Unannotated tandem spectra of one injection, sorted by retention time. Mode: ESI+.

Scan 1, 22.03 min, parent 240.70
m/z | Relative intensity
58.065 | 803
81.069 | 233
85.971 | 119
123.115 | 259
148.961 | 751
163.984 | 999
164.985 | 151
165.981 | 159
196.063 | 379
218.030 | 433

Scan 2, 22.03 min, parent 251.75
m/z | Relative intensity
119.916 | 312
134.944 | 336
153.892 | 653
155.890 | 430
168.915 | 838
170.914 | 959
172.911 | 433
196.062 | 999
218.030 | 853
234.007 | 498

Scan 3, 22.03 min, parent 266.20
m/z | Relative intensity
79.020 | 159
100.074 | 198
101.949 | 437
118.923 | 284
133.946 | 306
134.939 | 271
179.961 | 274
196.061 | 999
249.978 | 318
251.980 | 266

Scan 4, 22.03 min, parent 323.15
m/z | Relative intensity
112.110 | 247
163.984 | 215
179.961 | 154
196.061 | 480
218.030 | 200
234.007 | 194
250.213 | 615
251.979 | 158
307.270 | 999
308.273 | 188

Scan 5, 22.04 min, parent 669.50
m/z | Relative intensity
196.062 | 999
218.038 | 252
234.014 | 386
324.296 | 180
391.114 | 137
413.084 | 504
414.084 | 125
415.082 | 117
429.061 | 292
447.032 | 119

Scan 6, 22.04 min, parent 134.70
m/z | Relative intensity
50.972 | 404
58.988 | 999
62.990 | 954
72.936 | 223
74.977 | 421
75.980 | 143
81.990 | 236
82.991 | 604
84.958 | 125
101.996 | 128

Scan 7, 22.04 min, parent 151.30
m/z | Relative intensity
55.934 | 211
57.934 | 399
59.930 | 226
61.010 | 135
62.989 | 176
71.929 | 146
72.936 | 999
74.935 | 122
87.905 | 157
102.927 | 214

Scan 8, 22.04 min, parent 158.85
m/z | Relative intensity
56.965 | 83
57.934 | 101
58.064 | 80
61.010 | 135
62.018 | 56
62.989 | 52
63.997 | 606
79.021 | 999
119.917 | 202
120.923 | 104

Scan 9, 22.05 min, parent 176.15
m/z | Relative intensity
55.933 | 97
56.942 | 94
57.934 | 115
72.936 | 142
79.020 | 256
101.002 | 999
101.919 | 116
102.927 | 91
132.940 | 97
134.953 | 386

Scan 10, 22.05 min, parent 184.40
m/z | Relative intensity
79.020 | 156
84.958 | 82
100.990 | 74
102.968 | 117
108.028 | 111
118.999 | 138
130.951 | 224
174.004 | 999
175.007 | 119
181.951 | 99

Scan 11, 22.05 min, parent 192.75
m/z | Relative intensity
56.050 | 114
70.064 | 221
79.020 | 79
100.075 | 999
114.090 | 304
119.917 | 76
152.036 | 108
174.005 | 91
176.001 | 90
189.982 | 217

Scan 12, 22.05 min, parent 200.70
m/z | Relative intensity
57.934 | 403
79.020 | 368
100.074 | 972
101.078 | 731
119.916 | 433
120.923 | 449
135.947 | 720
137.941 | 324
197.065 | 999
198.059 | 721

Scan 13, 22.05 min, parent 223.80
m/z | Relative intensity
61.010 | 99
79.019 | 128
103.005 | 999
104.005 | 155
105.002 | 165
127.966 | 207
130.958 | 122
142.990 | 458
146.994 | 542
196.059 | 282

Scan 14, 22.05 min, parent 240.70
m/z | Relative intensity
58.065 | 803
81.069 | 230
123.115 | 215
148.961 | 793
150.957 | 143
163.984 | 999
164.984 | 150
165.982 | 178
196.061 | 394
218.030 | 484

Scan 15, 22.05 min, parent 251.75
m/z | Relative intensity
134.942 | 337
153.892 | 521
155.889 | 389
168.915 | 694
170.914 | 884
172.911 | 481
174.005 | 319
196.062 | 999
218.030 | 909
234.007 | 546

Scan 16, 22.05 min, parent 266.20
m/z | Relative intensity
79.021 | 182
100.074 | 185
101.948 | 442
118.922 | 298
133.946 | 356
134.939 | 273
179.961 | 254
196.061 | 999
249.978 | 352
251.980 | 268

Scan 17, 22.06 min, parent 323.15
m/z | Relative intensity
112.111 | 256
152.942 | 265
163.984 | 401
179.961 | 278
196.061 | 817
218.031 | 363
234.007 | 398
250.214 | 623
251.980 | 273
307.271 | 999

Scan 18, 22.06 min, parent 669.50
m/z | Relative intensity
196.062 | 999
218.038 | 241
234.015 | 389
391.114 | 130
413.084 | 483
414.084 | 124
415.082 | 117
429.061 | 287
445.032 | 123
447.032 | 119

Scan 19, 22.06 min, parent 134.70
m/z | Relative intensity
50.972 | 349
58.988 | 999
62.989 | 834
72.936 | 234
73.974 | 120
74.978 | 382
75.979 | 146
81.989 | 245
82.990 | 559
84.958 | 112

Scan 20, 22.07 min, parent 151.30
m/z | Relative intensity
55.933 | 189
57.934 | 395
59.929 | 165
61.009 | 97
62.989 | 176
72.936 | 999
74.936 | 108
87.905 | 180
102.929 | 271
135.028 | 102

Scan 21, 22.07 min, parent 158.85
m/z | Relative intensity
56.964 | 70
57.934 | 82
58.065 | 63
61.011 | 155
62.989 | 60
63.997 | 604
79.020 | 999
100.075 | 60
119.916 | 191
120.924 | 98

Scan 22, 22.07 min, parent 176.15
m/z | Relative intensity
55.934 | 103
57.934 | 108
70.063 | 107
72.937 | 233
79.020 | 339
101.001 | 999
101.919 | 135
101.997 | 155
132.938 | 110
134.954 | 444

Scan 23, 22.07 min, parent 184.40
m/z | Relative intensity
79.020 | 138
84.958 | 84
100.990 | 80
102.969 | 143
108.029 | 121
119.000 | 134
130.951 | 218
174.005 | 999
175.005 | 120
181.951 | 68

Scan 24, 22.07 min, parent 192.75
m/z | Relative intensity
56.049 | 130
70.064 | 230
100.075 | 999
114.090 | 261
119.917 | 93
152.035 | 128
174.004 | 96
175.006 | 93
176.002 | 103
189.982 | 243

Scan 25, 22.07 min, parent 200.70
m/z | Relative intensity
57.934 | 471
100.075 | 849
101.077 | 481
119.916 | 340
120.923 | 373
135.946 | 753
137.941 | 374
163.952 | 315
197.065 | 999
198.057 | 716

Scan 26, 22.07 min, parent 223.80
m/z | Relative intensity
79.020 | 147
100.074 | 126
103.005 | 999
104.006 | 140
105.001 | 120
127.965 | 232
130.959 | 152
142.990 | 499
146.993 | 738
196.057 | 316

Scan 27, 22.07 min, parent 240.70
m/z | Relative intensity
58.065 | 821
81.069 | 229
123.115 | 214
148.961 | 774
150.957 | 127
163.984 | 999
164.986 | 174
165.982 | 170
196.061 | 446
218.030 | 503

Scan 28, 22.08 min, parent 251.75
m/z | Relative intensity
134.943 | 342
153.891 | 570
155.889 | 385
168.915 | 739
170.914 | 915
172.912 | 505
174.005 | 341
196.062 | 999
218.031 | 920
234.007 | 523

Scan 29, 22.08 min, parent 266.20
m/z | Relative intensity
100.075 | 195
101.949 | 452
118.923 | 292
133.946 | 349
134.939 | 254
179.961 | 266
195.944 | 158
196.061 | 999
249.979 | 340
251.979 | 293

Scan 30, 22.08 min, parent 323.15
m/z | Relative intensity
152.943 | 265
163.984 | 418
179.961 | 283
196.062 | 999
218.030 | 383
234.008 | 381
249.978 | 221
250.213 | 298
251.979 | 318
307.270 | 458

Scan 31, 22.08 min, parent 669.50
m/z | Relative intensity
196.062 | 999
218.038 | 238
234.015 | 381
391.115 | 131
413.084 | 501
414.086 | 127
415.082 | 119
429.062 | 274
445.031 | 137
447.032 | 128

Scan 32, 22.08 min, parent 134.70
m/z | Relative intensity
50.972 | 360
58.988 | 999
62.990 | 854
72.937 | 218
74.977 | 360
75.980 | 120
81.989 | 233
82.991 | 500
85.961 | 115
101.997 | 114

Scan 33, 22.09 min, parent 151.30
m/z | Relative intensity
55.933 | 185
57.935 | 457
59.930 | 225
61.010 | 114
62.989 | 162
72.936 | 999
74.933 | 141
87.907 | 128
102.928 | 211
130.951 | 149

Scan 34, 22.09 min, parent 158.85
m/z | Relative intensity
56.965 | 74
57.934 | 83
58.065 | 99
61.011 | 147
63.997 | 505
79.021 | 999
100.074 | 51
119.917 | 180
120.924 | 67
135.946 | 74

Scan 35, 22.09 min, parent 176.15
m/z | Relative intensity
55.934 | 102
56.941 | 103
57.934 | 93
70.064 | 92
72.935 | 142
79.020 | 260
101.001 | 999
101.920 | 117
102.928 | 114
134.954 | 354

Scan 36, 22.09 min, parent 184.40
m/z | Relative intensity
79.020 | 132
84.958 | 107
102.969 | 150
103.940 | 94
108.028 | 156
119.000 | 180
130.950 | 234
174.004 | 999
175.005 | 138
181.951 | 75

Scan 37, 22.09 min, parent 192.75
m/z | Relative intensity
56.049 | 123
70.064 | 244
100.075 | 999
114.090 | 292
118.922 | 89
119.917 | 86
152.035 | 136
174.006 | 118
176.002 | 104
189.981 | 229

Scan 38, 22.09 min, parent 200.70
m/z | Relative intensity
57.934 | 463
79.020 | 396
100.075 | 999
101.077 | 470
119.914 | 265
120.924 | 426
135.947 | 662
163.951 | 319
197.063 | 967
198.057 | 759

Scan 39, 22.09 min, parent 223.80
m/z | Relative intensity
100.076 | 131
103.004 | 999
104.006 | 151
105.001 | 108
127.966 | 259
130.958 | 132
142.989 | 367
146.994 | 568
148.991 | 111
196.059 | 254

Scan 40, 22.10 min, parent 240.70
m/z | Relative intensity
58.065 | 706
81.069 | 193
123.114 | 217
148.961 | 784
150.957 | 139
163.984 | 999
164.985 | 144
165.982 | 183
196.061 | 350
218.030 | 405

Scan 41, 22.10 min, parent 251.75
m/z | Relative intensity
134.942 | 314
153.891 | 514
155.890 | 333
168.915 | 653
170.914 | 829
172.911 | 474
174.005 | 306
196.062 | 999
218.030 | 821
234.008 | 510

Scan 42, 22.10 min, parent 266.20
m/z | Relative intensity
100.074 | 215
101.948 | 422
118.922 | 307
133.946 | 353
134.939 | 233
179.960 | 228
195.943 | 166
196.061 | 999
249.978 | 349
251.979 | 295

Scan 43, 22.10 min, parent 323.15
m/z | Relative intensity
152.943 | 289
163.984 | 441
170.915 | 204
179.962 | 330
196.061 | 999
218.031 | 450
234.008 | 403
249.979 | 256
251.980 | 309
307.271 | 259

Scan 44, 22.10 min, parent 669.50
m/z | Relative intensity
196.062 | 999
218.039 | 240
234.015 | 388
391.114 | 128
413.084 | 506
414.085 | 126
415.081 | 125
429.062 | 303
445.031 | 129
447.032 | 129

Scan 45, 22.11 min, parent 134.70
m/z | Relative intensity
50.972 | 382
58.988 | 999
62.989 | 873
72.937 | 195
74.976 | 392
75.980 | 154
81.989 | 206
82.991 | 591
84.957 | 129
101.997 | 109

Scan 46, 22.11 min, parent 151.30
m/z | Relative intensity
55.934 | 201
57.935 | 419
59.930 | 196
61.009 | 130
62.990 | 170
71.929 | 131
72.937 | 999
87.906 | 185
102.928 | 224
116.906 | 163

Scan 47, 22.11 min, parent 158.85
m/z | Relative intensity
56.964 | 66
57.934 | 92
58.065 | 61
61.010 | 127
62.017 | 52
63.998 | 588
79.020 | 999
100.074 | 60
119.916 | 178
120.924 | 90

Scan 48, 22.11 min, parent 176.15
m/z | Relative intensity
55.932 | 78
57.935 | 93
72.936 | 143
79.020 | 252
101.002 | 999
101.921 | 104
102.928 | 117
118.924 | 91
132.938 | 83
134.954 | 365

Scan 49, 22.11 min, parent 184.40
m/z | Relative intensity
56.049 | 78
79.020 | 163
84.958 | 96
102.968 | 152
108.027 | 118
118.999 | 149
130.951 | 276
174.005 | 999
175.007 | 108
181.952 | 79

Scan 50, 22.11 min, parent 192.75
m/z | Relative intensity
56.050 | 124
70.065 | 243
79.020 | 77
100.074 | 999
114.090 | 278
119.917 | 93
152.036 | 130
174.004 | 110
176.003 | 123
189.983 | 210

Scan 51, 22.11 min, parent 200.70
m/z | Relative intensity
57.934 | 426
100.075 | 862
101.078 | 518
119.915 | 372
120.923 | 496
135.946 | 621
137.942 | 312
163.951 | 318
197.065 | 999
198.058 | 672

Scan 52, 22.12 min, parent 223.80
m/z | Relative intensity
79.020 | 113
100.075 | 147
103.004 | 999
104.006 | 147
105.003 | 191
127.967 | 273
130.958 | 141
142.990 | 436
146.993 | 620
196.060 | 234

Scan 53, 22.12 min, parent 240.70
m/z | Relative intensity
58.065 | 749
81.069 | 201
123.115 | 234
148.961 | 812
150.957 | 156
163.984 | 999
164.985 | 161
165.981 | 190
196.060 | 356
218.030 | 455

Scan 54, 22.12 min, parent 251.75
m/z | Relative intensity
134.942 | 345
153.891 | 625
155.890 | 419
168.915 | 798
170.914 | 895
172.911 | 473
174.005 | 337
196.061 | 999
218.030 | 934
234.007 | 541

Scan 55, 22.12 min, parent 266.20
m/z | Relative intensity
79.019 | 146
100.074 | 223
101.949 | 426
118.923 | 299
133.946 | 337
134.939 | 215
179.960 | 245
196.061 | 999
249.979 | 323
251.979 | 287

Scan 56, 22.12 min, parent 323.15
m/z | Relative intensity
152.943 | 284
163.984 | 447
170.915 | 188
179.962 | 300
196.062 | 999
218.031 | 417
234.007 | 403
249.979 | 239
251.979 | 332
307.269 | 152

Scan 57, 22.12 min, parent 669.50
m/z | Relative intensity
196.062 | 999
218.038 | 278
234.014 | 410
391.113 | 126
413.084 | 558
414.085 | 143
415.081 | 134
429.062 | 315
445.032 | 154
447.032 | 142

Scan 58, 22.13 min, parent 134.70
m/z | Relative intensity
50.972 | 384
55.934 | 115
58.988 | 999
62.990 | 865
72.936 | 221
73.974 | 127
74.978 | 376
75.979 | 122
81.990 | 193
82.991 | 574

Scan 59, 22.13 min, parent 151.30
m/z | Relative intensity
55.935 | 200
57.934 | 304
59.929 | 161
61.011 | 106
72.936 | 999
74.935 | 104
87.905 | 163
102.928 | 233
116.905 | 101
117.917 | 103

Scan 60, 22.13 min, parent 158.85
m/z | Relative intensity
56.964 | 56
57.934 | 57
58.065 | 70
61.010 | 169
62.017 | 50
62.989 | 47
63.997 | 592
79.020 | 999
119.916 | 111
120.924 | 70

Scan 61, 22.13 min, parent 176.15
m/z | Relative intensity
56.942 | 92
57.934 | 116
70.064 | 90
72.936 | 150
79.021 | 259
101.002 | 999
101.922 | 126
101.997 | 98
102.929 | 143
134.954 | 453

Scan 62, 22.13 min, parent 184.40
m/z | Relative intensity
79.021 | 152
84.959 | 82
100.989 | 77
102.969 | 140
108.027 | 116
119.000 | 130
130.951 | 230
174.005 | 999
175.006 | 103
181.952 | 78

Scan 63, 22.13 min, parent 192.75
m/z | Relative intensity
56.049 | 115
70.065 | 236
100.075 | 999
108.009 | 83
114.090 | 284
118.923 | 74
152.035 | 134
175.006 | 77
176.003 | 104
189.982 | 208

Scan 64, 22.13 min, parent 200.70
m/z | Relative intensity
57.934 | 338
70.065 | 237
79.022 | 235
100.075 | 880
101.076 | 507
119.916 | 265
120.922 | 328
135.946 | 569
197.063 | 999
198.057 | 710

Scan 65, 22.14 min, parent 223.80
m/z | Relative intensity
71.951 | 136
103.005 | 999
104.005 | 126
105.001 | 135
127.966 | 130
142.989 | 309
146.993 | 600
147.994 | 97
149.962 | 99
196.060 | 187

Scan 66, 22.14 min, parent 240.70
m/z | Relative intensity
58.065 | 662
81.069 | 183
123.115 | 175
148.961 | 768
150.958 | 156
163.984 | 999
164.985 | 148
165.982 | 190
196.062 | 319
218.030 | 404

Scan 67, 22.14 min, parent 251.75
m/z | Relative intensity
119.916 | 309
134.946 | 392
153.892 | 535
155.890 | 360
168.915 | 709
170.914 | 865
172.911 | 473
196.062 | 999
218.030 | 838
234.007 | 515

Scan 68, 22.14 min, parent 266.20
m/z | Relative intensity
100.074 | 192
101.949 | 418
118.923 | 292
133.947 | 407
134.940 | 312
179.961 | 301
196.062 | 999
196.976 | 166
249.980 | 345
251.979 | 311

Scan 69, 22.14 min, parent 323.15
m/z | Relative intensity
152.943 | 288
163.984 | 492
170.914 | 215
172.911 | 151
179.962 | 315
196.062 | 999
218.031 | 450
234.008 | 424
249.979 | 295
251.980 | 376

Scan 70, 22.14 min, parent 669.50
m/z | Relative intensity
196.062 | 999
218.038 | 259
234.015 | 429
391.114 | 127
413.084 | 543
414.085 | 131
415.081 | 129
429.062 | 300
445.033 | 145
447.032 | 142

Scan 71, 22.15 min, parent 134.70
m/z | Relative intensity
50.972 | 341
58.988 | 999
62.990 | 913
72.937 | 237
74.978 | 375
75.980 | 146
81.990 | 223
82.991 | 620
84.958 | 118
85.962 | 122

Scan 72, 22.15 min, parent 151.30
m/z | Relative intensity
55.934 | 163
57.934 | 397
59.930 | 203
61.011 | 99
62.989 | 132
72.937 | 999
74.935 | 113
87.905 | 116
102.929 | 231
116.907 | 93

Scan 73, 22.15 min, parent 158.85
m/z | Relative intensity
56.964 | 86
57.934 | 77
58.065 | 84
61.011 | 183
62.990 | 59
63.998 | 563
79.021 | 999
100.076 | 70
119.918 | 148
120.923 | 77

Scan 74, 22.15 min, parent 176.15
m/z | Relative intensity
55.933 | 73
56.942 | 102
57.933 | 84
72.937 | 93
79.020 | 208
101.002 | 999
101.922 | 92
101.998 | 59
102.928 | 69
134.954 | 359

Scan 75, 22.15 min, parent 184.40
m/z | Relative intensity
56.049 | 68
79.020 | 163
84.957 | 73
100.989 | 76
102.969 | 160
108.028 | 147
119.000 | 162
130.952 | 247
174.005 | 999
175.005 | 120

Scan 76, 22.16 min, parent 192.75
m/z | Relative intensity
56.050 | 120
70.065 | 222
100.075 | 999
114.090 | 271
119.917 | 82
152.037 | 147
174.005 | 86
175.007 | 83
176.002 | 108
189.982 | 215

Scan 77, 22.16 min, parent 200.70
m/z | Relative intensity
57.934 | 353
79.021 | 273
100.074 | 760
101.077 | 485
119.915 | 287
120.922 | 365
135.946 | 499
137.941 | 291
197.066 | 999
198.059 | 705

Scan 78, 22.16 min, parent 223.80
m/z | Relative intensity
79.021 | 125
100.075 | 152
103.005 | 999
104.005 | 180
105.001 | 140
127.967 | 212
130.957 | 118
142.989 | 440
146.994 | 663
196.061 | 227

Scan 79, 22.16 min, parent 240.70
m/z | Relative intensity
58.065 | 635
81.069 | 178
123.115 | 167
148.961 | 745
150.958 | 131
163.985 | 999
164.985 | 166
165.983 | 202
196.062 | 363
218.031 | 434

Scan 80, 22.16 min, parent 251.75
m/z | Relative intensity
119.916 | 291
153.892 | 607
155.890 | 363
168.915 | 772
170.914 | 895
172.911 | 469
174.006 | 346
196.061 | 999
218.030 | 935
234.007 | 560

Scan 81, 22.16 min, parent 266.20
m/z | Relative intensity
100.074 | 191
101.949 | 435
118.923 | 255
133.946 | 362
134.941 | 246
179.962 | 256
195.945 | 158
196.061 | 999
249.979 | 388
251.979 | 297

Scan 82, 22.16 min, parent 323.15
m/z | Relative intensity
152.943 | 321
163.984 | 485
170.915 | 199
179.962 | 300
196.062 | 999
218.030 | 408
234.008 | 417
241.997 | 148
249.979 | 259
251.980 | 308

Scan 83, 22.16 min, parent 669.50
m/z | Relative intensity
196.062 | 999
218.039 | 237
234.015 | 401
391.115 | 125
413.085 | 504
414.086 | 128
415.082 | 119
429.063 | 290
445.033 | 138
447.032 | 131

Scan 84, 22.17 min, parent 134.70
m/z | Relative intensity
50.972 | 320
58.988 | 999
62.990 | 839
72.937 | 221
74.978 | 325
78.013 | 115
81.989 | 243
82.991 | 547
84.959 | 116
101.997 | 113

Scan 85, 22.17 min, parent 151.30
m/z | Relative intensity
55.934 | 181
57.934 | 375
59.929 | 197
62.989 | 168
71.929 | 104
72.936 | 999
74.935 | 127
87.905 | 164
102.929 | 210
116.907 | 148

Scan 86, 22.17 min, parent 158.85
m/z | Relative intensity
56.964 | 61
57.933 | 69
58.065 | 76
61.010 | 144
62.018 | 56
62.989 | 79
63.997 | 518
79.020 | 999
119.917 | 156
120.924 | 106

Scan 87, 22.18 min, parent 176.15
m/z | Relative intensity
56.941 | 86
57.934 | 89
72.935 | 146
79.020 | 305
101.002 | 999
101.920 | 69
101.996 | 88
102.929 | 79
132.939 | 101
134.954 | 434

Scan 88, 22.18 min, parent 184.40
m/z | Relative intensity
56.049 | 77
79.021 | 131
84.958 | 90
100.990 | 76
102.968 | 148
108.029 | 135
118.999 | 125
130.950 | 213
174.004 | 999
175.005 | 109

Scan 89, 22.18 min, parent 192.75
m/z | Relative intensity
56.049 | 131
70.064 | 219
100.075 | 999
114.090 | 264
119.917 | 94
152.035 | 138
174.004 | 98
175.006 | 100
176.002 | 108
189.982 | 246

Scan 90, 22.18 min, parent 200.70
m/z | Relative intensity
57.934 | 365
79.020 | 268
100.074 | 745
101.079 | 405
119.915 | 325
120.923 | 431
135.946 | 495
137.942 | 261
197.064 | 999
198.058 | 782

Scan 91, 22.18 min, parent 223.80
m/z | Relative intensity
79.020 | 117
100.074 | 120
103.004 | 999
104.006 | 158
105.003 | 143
127.967 | 223
130.960 | 141
142.990 | 555
146.995 | 504
196.061 | 255

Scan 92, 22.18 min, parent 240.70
m/z | Relative intensity
58.065 | 637
81.069 | 185
85.972 | 128
123.115 | 162
148.961 | 768
163.984 | 999
164.986 | 170
165.981 | 178
196.061 | 343
218.031 | 443

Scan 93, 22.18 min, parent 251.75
m/z | Relative intensity
119.916 | 291
153.892 | 574
155.890 | 387
168.915 | 796
170.914 | 893
172.911 | 449
174.005 | 298
196.061 | 999
218.031 | 891
234.007 | 550

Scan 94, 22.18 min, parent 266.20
m/z | Relative intensity
100.075 | 237
101.949 | 480
118.922 | 325
133.947 | 388
134.939 | 236
179.961 | 269
195.945 | 174
196.062 | 999
249.979 | 323
251.978 | 294

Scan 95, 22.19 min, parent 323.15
m/z | Relative intensity
152.943 | 290
163.984 | 484
170.915 | 205
172.911 | 154
179.961 | 294
196.061 | 999
218.030 | 435
234.007 | 419
249.979 | 257
251.980 | 300

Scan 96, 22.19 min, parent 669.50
m/z | Relative intensity
196.062 | 999
218.039 | 241
234.015 | 412
391.114 | 122
413.085 | 504
414.085 | 123
415.081 | 119
429.062 | 294
445.033 | 140
447.033 | 128

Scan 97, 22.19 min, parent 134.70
m/z | Relative intensity
50.972 | 360
58.988 | 999
62.990 | 908
72.937 | 236
74.978 | 400
75.980 | 132
81.990 | 244
82.991 | 510
101.996 | 124
102.968 | 117

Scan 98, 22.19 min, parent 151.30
m/z | Relative intensity
55.933 | 178
57.934 | 363
59.930 | 196
61.009 | 115
62.990 | 169
72.937 | 999
74.935 | 131
87.905 | 179
102.928 | 244
116.907 | 140

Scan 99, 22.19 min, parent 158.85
m/z | Relative intensity
56.964 | 70
57.934 | 97
58.065 | 66
61.010 | 147
62.018 | 65
62.989 | 57
63.998 | 545
79.021 | 999
119.917 | 137
120.923 | 93

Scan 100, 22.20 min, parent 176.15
m/z | Relative intensity
56.941 | 117
57.934 | 102
70.063 | 121
72.937 | 116
79.021 | 324
101.002 | 999
101.923 | 165
102.928 | 94
132.938 | 89
134.953 | 419

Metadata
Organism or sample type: Brachypodium distachyon
MS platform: TripleTOF 6600
Study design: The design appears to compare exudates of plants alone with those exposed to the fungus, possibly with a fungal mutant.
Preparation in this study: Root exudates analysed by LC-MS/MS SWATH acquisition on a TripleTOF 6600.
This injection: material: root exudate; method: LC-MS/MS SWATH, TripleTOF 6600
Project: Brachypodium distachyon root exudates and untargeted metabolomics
